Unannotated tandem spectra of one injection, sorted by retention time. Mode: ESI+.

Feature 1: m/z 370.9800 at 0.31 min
120.9660  0.079
136.0616  0.041
154.9420  0.024
166.0020  0.059
184.0126  0.128
191.0338  0.043
197.9518  0.024
209.0444  0.021
272.9698  0.107
273.0054  0.464
290.9818  0.078
291.0158  1.000
292.0169  0.089
314.0318  0.023

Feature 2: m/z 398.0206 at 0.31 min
97.0285  0.033
126.0217  0.065
136.0616  0.040
148.0037  1.000
148.0600  0.064
181.9791  0.140
184.0122  0.064
199.9897  0.097
250.0929  0.070
273.0056  0.451
291.0159  0.874
292.0174  0.077
300.0065  0.356
398.0201  0.066

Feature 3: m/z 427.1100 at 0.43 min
70.0654  0.036
97.0283  0.033
104.1070  0.025
130.0501  0.026
136.0616  1.000
159.0277  0.693
184.0731  0.082
291.0690  0.203

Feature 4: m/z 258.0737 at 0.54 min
95.8714  0.080
104.1070  0.696
124.9995  0.078
128.0018  0.424
140.0679  0.413
146.0124  0.953
155.9969  0.089
164.0230  1.000
174.0076  0.122
182.0338  0.158
200.0593  0.133
210.0431  0.093
218.0695  0.845
228.0537  0.352

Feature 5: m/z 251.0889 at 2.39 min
53.0014  0.033
138.0218  1.000
187.0729  0.046
232.9278  0.111
251.0886  0.867

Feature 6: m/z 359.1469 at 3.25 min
86.0965  1.000
87.0999  0.080
199.1804  0.379
200.1839  0.069
227.1751  0.129
245.1854  0.047
359.1460  0.053

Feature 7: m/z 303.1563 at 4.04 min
55.0372  0.052
159.0654  0.107
272.9641  0.077
276.2497  0.073
303.1545  1.000

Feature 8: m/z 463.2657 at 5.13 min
55.9048  0.022
115.1449  0.028
265.1039  0.139
320.2508  0.028
375.1382  0.029
463.2699  1.000

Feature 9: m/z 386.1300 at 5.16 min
106.0648  0.048
156.0111  0.060
203.7616  0.047
229.1085  0.581
230.1158  0.296
231.1236  0.261
386.1282  1.000

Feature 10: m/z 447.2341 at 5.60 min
119.0855  0.268
135.0798  0.045
241.0676  0.043
243.2307  0.031
447.2311  1.000

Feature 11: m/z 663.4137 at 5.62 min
213.0809  0.059
229.0742  0.226
231.0903  0.055
247.0849  0.068
255.0895  0.209
267.0913  0.037
269.1057  0.193
273.1020  0.049
285.0998  0.133
333.1744  0.236
351.1841  1.000
352.1885  0.061
369.1948  0.536
370.1986  0.044

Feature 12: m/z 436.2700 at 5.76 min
56.0099  0.089
58.9527  0.092
81.9207  0.098
95.1034  0.091
106.0578  0.095
159.9405  0.109
170.0997  0.113
243.2893  0.100
246.9654  0.095
267.8293  0.107
436.2760  1.000

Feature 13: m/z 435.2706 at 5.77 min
52.0536  0.020
92.0792  0.024
149.8799  0.028
205.8479  0.028
432.4048  0.030
435.2713  1.000

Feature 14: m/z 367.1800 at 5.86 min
56.9652  0.332
90.9766  0.274
175.1306  0.193
199.0639  0.310
217.0748  0.275
225.0795  0.186
229.0744  1.000
241.0738  0.371
243.0895  0.271
267.0900  0.265
321.1688  0.317
331.1585  0.324
349.1671  0.839
367.1766  0.494

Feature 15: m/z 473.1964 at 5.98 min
136.9307  0.121
154.9417  0.229
172.9520  0.312
190.9632  0.077
192.9563  0.026
210.9678  0.303
228.9779  0.253
319.1939  0.352
337.2039  0.230
338.2057  0.026
399.1617  0.024
455.1872  0.361
456.1896  0.044
473.1972  1.000

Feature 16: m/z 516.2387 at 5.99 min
104.1071  0.041
136.9304  0.049
154.9413  0.051
172.9523  0.071
182.0537  0.037
192.9571  0.043
210.9678  0.141
212.8771  0.038
228.9788  0.066
319.1941  0.062
337.2034  0.043
455.1868  0.379
473.1971  1.000
474.2023  0.058

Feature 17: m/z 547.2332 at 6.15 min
86.0964  0.112
124.9999  0.051
136.9309  0.043
154.9413  0.070
172.9519  0.082
184.0732  1.000
185.0767  0.073
210.9676  0.099
228.9783  0.104
319.1945  0.092
337.2043  0.067
455.1862  0.187
473.1973  0.697
474.1981  0.044

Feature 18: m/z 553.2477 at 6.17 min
68.0615  0.052
198.9741  1.000
214.9899  0.137
217.9526  0.103
245.1028  0.058
253.0052  0.115
271.0159  0.093
273.9787  0.257
337.2728  0.080
396.1529  0.055
461.2045  0.615
540.7620  0.067
553.2538  0.080

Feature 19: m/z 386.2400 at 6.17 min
84.9571  0.077
93.0702  0.088
137.0935  0.091
153.9882  0.082
386.2370  1.000

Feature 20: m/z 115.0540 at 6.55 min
56.9653  0.014
57.9353  0.062
69.0701  0.029
71.0292  0.045
72.9373  0.232
73.9299  0.016
73.9378  0.100
74.9377  0.448
88.0756  0.017
90.9476  0.097
91.9480  0.031
92.9481  0.172
110.9585  0.015
115.0541  1.000

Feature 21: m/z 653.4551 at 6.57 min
54.0578  0.052
79.0545  0.055
91.0770  0.057
199.9554  0.061
203.8184  0.065
306.0070  0.061
333.1726  0.514
341.1795  0.143
351.1845  1.000
352.1862  0.075
369.1946  0.284
529.4342  0.066
535.3201  0.063

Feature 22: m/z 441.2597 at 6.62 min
60.9252  0.044
119.0853  0.268
365.1812  0.064
441.2612  1.000

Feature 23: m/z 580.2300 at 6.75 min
106.0499  0.030
181.9299  0.102
183.9461  0.064
184.0724  0.123
199.9401  0.062
226.9394  0.114
227.9354  0.814
227.9568  0.036
245.9460  0.068
256.9382  0.039
280.2995  0.074
283.9611  1.000
450.2051  0.042
550.2242  0.107

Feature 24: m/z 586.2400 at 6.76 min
58.0189  0.052
98.9842  0.096
155.0103  0.068
176.9232  0.157
194.9345  0.121
197.0804  0.106
232.9497  0.268
237.8020  0.069
249.9858  0.066
250.9601  0.340
499.2100  1.000
500.2133  0.071
586.2465  0.098

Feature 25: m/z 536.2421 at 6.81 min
69.0699  0.023
82.9115  0.022
184.0735  0.045
188.9250  0.030
195.9457  0.181
212.9583  0.031
213.9560  1.000
226.9397  0.152
251.9718  0.043
269.9818  0.505
395.3498  0.093
451.8040  0.025
488.9128  0.025
536.2425  0.041

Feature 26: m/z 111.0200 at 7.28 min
69.0448  0.031
69.0702  0.028
70.9419  0.069
72.9372  0.026
77.9988  0.175
78.9990  0.027
87.0040  0.970
88.0042  1.000
88.9523  0.027
89.0019  0.182
90.9476  0.024
96.0092  0.064
97.0094  0.414
98.0070  0.077

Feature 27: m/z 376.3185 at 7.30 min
55.8971  0.015
65.0920  0.017
84.9597  0.182
91.8633  0.020
102.0905  0.018
102.9703  0.031
179.1226  0.019
262.2424  0.020
335.8463  0.021
376.3182  1.000

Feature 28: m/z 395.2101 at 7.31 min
84.9597  0.918
102.9701  0.037
248.9048  0.023
256.2064  0.022
377.1999  1.000
378.2025  0.101
395.2127  0.042

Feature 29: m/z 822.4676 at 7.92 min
62.9821  0.083
88.9974  0.244
162.9067  0.074
184.0729  0.026
325.2115  0.025
327.2264  1.000
328.2299  0.073
427.1513  0.027
430.1755  0.177
444.1539  0.049
459.1787  0.028
470.1707  0.026
474.2029  0.024
822.4720  0.066

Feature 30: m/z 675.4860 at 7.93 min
55.9725  0.021
72.0611  0.027
147.0300  0.029
319.1942  1.000
320.1983  0.044
321.2094  0.378
337.2049  0.919
338.2074  0.106
339.2208  0.700
340.2216  0.032
395.2469  0.159
530.3160  0.030

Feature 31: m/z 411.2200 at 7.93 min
59.0369  0.045
72.9372  0.078
112.9997  0.106
134.1346  0.055
169.0261  0.089
235.2709  0.056
280.9030  0.057
307.7621  0.064
335.1656  0.582
337.1821  1.000
338.1805  0.097
338.8031  0.065
355.1082  0.060
355.1924  0.788

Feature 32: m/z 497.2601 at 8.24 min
62.9821  0.351
69.9432  0.054
104.1070  0.250
124.9377  0.068
156.9637  0.548
184.0733  0.324
198.1414  0.065
465.2361  0.634
497.2607  1.000

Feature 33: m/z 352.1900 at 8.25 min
127.0122  0.038
215.0377  0.041
286.1508  0.039
306.3393  0.045
307.1360  0.209
309.1501  0.273
311.1652  0.186
325.1460  0.054
327.1624  0.140
329.1768  1.000
330.1790  0.066
347.1879  0.337

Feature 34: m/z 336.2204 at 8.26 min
79.9592  0.038
80.9483  0.041
113.0307  0.039
161.9413  0.043
189.1950  0.045
227.2862  0.042
263.1682  0.040
272.7386  0.047
295.1934  0.167
313.2040  1.000
314.2064  0.062
325.8909  0.043
331.2147  0.437

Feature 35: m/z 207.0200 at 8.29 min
115.9639  1.000
116.9716  0.042
133.9745  0.303
148.0865  0.021
156.9904  0.045
165.1139  0.058
165.9909  0.081
166.0969  0.024
184.0009  0.124

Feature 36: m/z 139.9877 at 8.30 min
57.9352  0.177
67.9351  0.023
72.9373  0.029
74.0966  0.189
98.9612  0.080
116.9717  1.000
139.9876  0.049

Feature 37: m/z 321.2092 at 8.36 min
56.9651  0.069
69.0702  0.044
81.0700  0.052
95.0852  0.038
97.1012  0.067
109.1010  0.058
184.8883  0.038
196.9684  0.037
310.8575  0.037
321.2088  1.000

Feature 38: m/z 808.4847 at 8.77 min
86.0967  0.128
124.9375  0.053
124.9996  0.041
167.9802  0.165
184.0731  1.000
203.7901  0.041
312.9521  0.039
578.5639  0.037

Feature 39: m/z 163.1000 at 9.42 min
57.0198  0.031
72.9373  0.299
82.0288  0.037
90.9476  0.086
105.0331  0.092
113.9636  0.979
122.0716  0.047
131.9742  0.333
163.0978  1.000

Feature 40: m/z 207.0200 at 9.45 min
115.9640  1.000
116.9718  0.034
124.0870  0.027
133.9744  0.370
148.0867  0.030
156.9907  0.039
165.1132  0.183
165.9902  0.129
166.0971  0.030
184.0012  0.156

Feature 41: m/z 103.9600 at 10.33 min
61.9282  0.047
62.9294  1.000
87.0749  0.026

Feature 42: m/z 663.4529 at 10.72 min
57.0703  0.304
160.1401  0.055
327.0789  0.210
383.1403  0.380
439.2031  0.553
487.8724  0.062
495.2648  1.000
496.2658  0.099
548.3618  0.059
551.3288  0.559
607.3855  0.201
650.6257  0.057

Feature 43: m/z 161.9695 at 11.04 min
58.7351  0.822
68.5865  0.971
77.4200  0.885
80.3123  0.973
99.1531  0.853
151.2679  1.000

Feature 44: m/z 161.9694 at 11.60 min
160.0942  1.000

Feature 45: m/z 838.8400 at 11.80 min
90.9766  0.457
158.9640  0.468
226.9514  1.000
294.9385  0.038
362.9254  0.121
430.9140  0.096

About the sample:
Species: Mus musculus
Acquired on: Q Exactive
Preparation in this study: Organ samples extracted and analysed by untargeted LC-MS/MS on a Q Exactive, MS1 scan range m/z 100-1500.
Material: heart
Sex: female
Project: ABX 3D Mouse Plates 22-28
Accession: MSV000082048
